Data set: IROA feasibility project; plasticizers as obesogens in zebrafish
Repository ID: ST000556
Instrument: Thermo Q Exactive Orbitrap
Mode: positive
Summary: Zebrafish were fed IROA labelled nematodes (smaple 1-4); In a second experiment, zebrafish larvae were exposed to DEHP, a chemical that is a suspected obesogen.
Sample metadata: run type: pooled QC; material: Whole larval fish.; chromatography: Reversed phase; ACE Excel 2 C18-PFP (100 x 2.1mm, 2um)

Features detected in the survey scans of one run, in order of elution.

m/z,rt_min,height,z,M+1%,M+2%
327.177,10.38,1.8e5,1,16,-
89.507,10.38,1.7e5,-,-,-
229.143,10.38,1.6e5,1,10,-
215.127,10.39,4.3e5,1,11,-
256.189,10.39,1.4e5,1,15,-
347.169,10.39,5.9e5,1,19,2
364.196,10.39,2.5e5,1,19,-
213.575,10.39,2.1e5,2,20,-
369.152,10.39,2.0e5,1,15,-
129.091,10.40,1.8e5,1,7,-
89.507,10.42,1.6e5,-,-,-
291.216,10.42,1.4e5,1,16,-
311.146,10.42,1.5e5,1,17,-
257.225,10.43,3.9e5,1,21,-
157.567,10.45,9.7e5,2,14,-
148.562,10.45,3.6e5,-,-,-
171.138,10.45,3.3e5,1,11,-
250.144,10.45,2.6e5,1,14,-
140.068,10.45,1.3e6,1,5,-
236.117,10.45,4.6e5,2,25,-
189.589,10.45,3.4e5,2,17,-
296.117,10.45,2.1e5,1,17,-
135.117,10.46,7.0e5,1,12,-
181.122,10.46,4.3e5,1,13,-
239.125,10.46,3.9e5,1,12,-
163.111,10.46,1.5e5,1,11,-
74.060,10.46,4.4e5,-,-,-
123.080,10.47,3.3e5,-,-,-
466.317,10.47,5.2e5,1,30,6
448.304,10.47,1.8e5,1,33,-
271.205,10.48,4.4e5,1,22,-
430.296,10.48,1.5e5,1,23,-
273.148,10.48,1.5e5,2,30,-
427.264,10.48,6.5e5,1,23,4
260.185,10.48,2.3e5,1,13,-
405.285,10.48,1.6e5,1,30,-
274.200,10.49,4.4e5,1,16,-
211.133,10.50,1.1e6,1,14,1
175.075,10.50,6.7e5,2,17,-
246.169,10.50,5.9e5,-,-,-
163.567,10.50,1.6e5,2,22,-
155.106,10.51,1.2e6,1,10,-
322.180,10.51,2.6e5,1,28,-
173.117,10.51,2.6e5,1,10,11
147.062,10.51,2.2e5,-,-,-
263.125,10.53,3.4e5,1,16,-
241.142,10.54,5.9e5,1,14,-
223.133,10.54,2.2e5,1,12,-
237.102,10.54,1.1e6,1,15,-
259.084,10.54,6.1e5,1,16,-
289.154,10.54,1.4e5,1,24,-
334.129,10.55,1.7e5,1,16,-
255.158,10.55,2.3e5,-,-,-
310.200,10.56,8.7e5,1,17,-
88.076,10.57,1.5e5,-,-,-
130.065,10.57,4.7e5,1,11,-
70.012,10.57,7.0e5,-,-,-
82.022,10.57,1.8e5,-,-,-
226.180,10.59,1.0e6,1,15,-
266.172,10.59,5.6e5,1,14,-
201.112,10.59,3.9e5,1,9,-
223.093,10.59,1.8e5,1,12,-
218.138,10.59,1.8e5,-,-,-
89.507,10.59,1.5e5,-,-,-
191.107,10.60,2.5e5,1,14,-
387.274,10.60,1.5e5,1,24,-
427.264,10.61,3.8e5,1,24,-
226.143,10.61,1.5e5,1,17,-
273.169,10.62,6.0e5,1,15,-
323.145,10.62,2.9e5,1,18,-
295.151,10.63,1.6e5,1,16,-
243.158,10.63,3.8e5,1,12,-
265.141,10.63,2.0e5,1,17,-
225.147,10.63,1.8e5,1,9,-
157.122,10.64,3.1e5,1,9,-
89.507,10.64,1.6e5,-,-,-
371.188,10.64,1.6e5,1,24,-
225.109,10.64,8.3e5,1,12,1
227.164,10.64,6.6e5,1,13,-
125.096,10.64,5.5e5,1,8,-
150.559,10.64,4.0e5,2,14,-
153.091,10.64,2.8e5,1,12,-
270.206,10.64,1.4e5,1,14,-
171.102,10.65,3.0e5,1,9,-
414.298,10.66,2.2e5,1,29,-
432.310,10.66,3.3e5,1,28,-
450.321,10.66,1.6e5,1,32,-
361.183,10.67,3.5e5,1,21,-
378.212,10.67,1.9e5,1,20,-
310.200,10.67,2.3e5,1,21,-
215.127,10.67,2.2e5,1,10,-
151.075,10.68,2.8e5,1,9,-
166.122,10.71,2.2e5,1,13,-
184.133,10.71,2.0e5,1,11,-
387.201,10.72,2.7e5,1,23,-
88.023,10.73,3.8e5,-,-,-
302.232,10.73,3.6e5,1,16,-
306.226,10.74,5.8e5,1,15,-
166.074,10.74,1.7e5,-,-,-
320.242,10.74,1.2e6,1,18,-
125.096,10.74,1.3e6,1,10,-
239.164,10.74,6.6e5,1,16,-
313.142,10.74,6.6e5,-,-,-
319.149,10.74,3.5e5,1,17,-
143.106,10.74,3.2e5,-,-,-
153.091,10.74,2.3e5,1,7,-
97.101,10.74,2.1e5,-,-,-
185.569,10.74,2.0e5,2,25,-
175.080,10.74,2.0e5,2,11,-
593.324,10.75,1.1e6,1,32,7
587.311,10.75,6.5e5,1,31,-
169.594,10.75,4.8e5,2,34,-
354.159,10.75,3.2e5,1,16,-
273.169,10.75,2.2e5,1,10,-
107.085,10.75,1.8e5,-,-,-
221.153,10.75,1.7e5,-,-,-
157.069,10.75,1.7e5,2,17,-
255.158,10.75,1.5e5,-,-,-
361.184,10.75,8.3e5,1,23,-
229.143,10.75,5.8e5,1,13,-
383.166,10.75,3.5e5,1,23,-
378.212,10.75,3.0e5,1,25,-
615.308,10.75,1.4e5,1,20,-
247.154,10.75,1.5e5,-,-,-
571.343,10.75,1.5e5,-,-,-
79.018,10.76,8.5e5,-,-,-
201.148,10.76,2.6e5,-,-,-
108.536,10.76,1.8e5,-,-,-
111.541,10.76,4.4e5,-,-,-
183.138,10.76,1.6e5,-,-,-
224.127,10.77,1.9e5,1,15,-
253.142,10.77,1.6e5,1,16,-
89.507,10.77,1.4e5,-,-,-
129.091,10.77,2.1e5,-,-,-
156.042,10.77,1.5e5,-,-,-
140.068,10.78,9.6e5,-,-,-
211.097,10.78,7.9e5,1,13,-
311.146,10.79,1.7e5,1,15,-
92.522,10.80,3.0e5,-,-,-
218.153,10.80,3.1e5,1,16,-
165.091,10.80,1.7e5,-,-,-
70.012,10.80,6.2e5,-,-,-
89.507,10.80,1.4e5,-,-,-
327.141,10.81,1.7e5,1,18,-
213.148,10.83,5.3e5,1,13,-
104.030,10.83,4.1e5,-,-,-
231.158,10.83,1.7e5,1,13,-
275.184,10.84,1.2e6,1,15,2
177.583,10.84,3.2e5,2,21,-
198.096,10.84,2.5e5,2,20,-
309.166,10.84,1.4e5,1,14,-
193.122,10.85,1.7e5,1,14,-
82.022,10.85,1.7e5,-,-,-
229.143,10.87,1.2e6,1,13,1
173.081,10.87,3.1e5,1,9,-
201.148,10.87,2.7e5,1,13,-
220.583,10.87,2.6e5,2,21,-
200.069,10.87,1.7e5,2,22,-
243.158,10.87,1.4e5,1,14,-
361.184,10.87,7.9e5,1,20,3
378.212,10.87,5.5e5,1,20,4
383.166,10.88,4.3e5,1,21,-
334.129,10.88,1.5e5,1,18,-
112.076,10.89,1.2e6,1,7,-
187.126,10.89,3.4e5,1,9,-
169.063,10.89,2.6e5,2,16,-
115.047,10.89,2.6e5,-,-,-
276.117,10.89,2.5e5,1,13,-
317.149,10.89,2.4e5,1,21,-
148.549,10.89,2.3e5,-,-,-
136.062,10.89,2.3e5,-,-,-
255.065,10.89,1.6e5,1,15,-
106.041,10.89,1.6e5,-,-,-
89.507,10.89,1.6e5,-,-,-
254.136,10.89,1.3e6,1,12,-
86.097,10.89,1.0e6,1,5,-
147.068,10.89,9.5e5,-,-,-
507.266,10.89,3.4e5,1,22,-
215.578,10.89,2.2e5,2,21,-
127.056,10.89,1.8e5,-,-,-
157.555,10.89,1.4e5,-,-,-
124.052,10.89,4.8e5,-,-,-
199.108,10.89,2.0e5,1,14,-
311.127,10.89,1.7e5,-,-,-
297.166,10.90,8.7e5,1,17,-
275.125,10.90,2.2e5,-,-,-
253.142,10.91,2.7e5,-,-,-
177.583,10.91,1.6e5,2,14,-
203.128,10.91,1.5e5,1,9,-
89.507,10.93,1.4e5,-,-,-
241.142,10.94,2.0e5,1,16,-
261.109,10.94,2.0e5,1,14,-
331.248,10.97,1.2e6,1,20,3
295.227,10.97,7.1e5,1,20,3
205.614,10.97,3.2e5,2,20,-
353.228,10.97,3.1e5,1,21,-
313.236,10.97,2.4e5,1,22,-
226.128,10.97,1.7e5,2,29,-
268.225,10.97,1.7e5,1,17,-
104.107,10.98,4.0e5,1,5,-
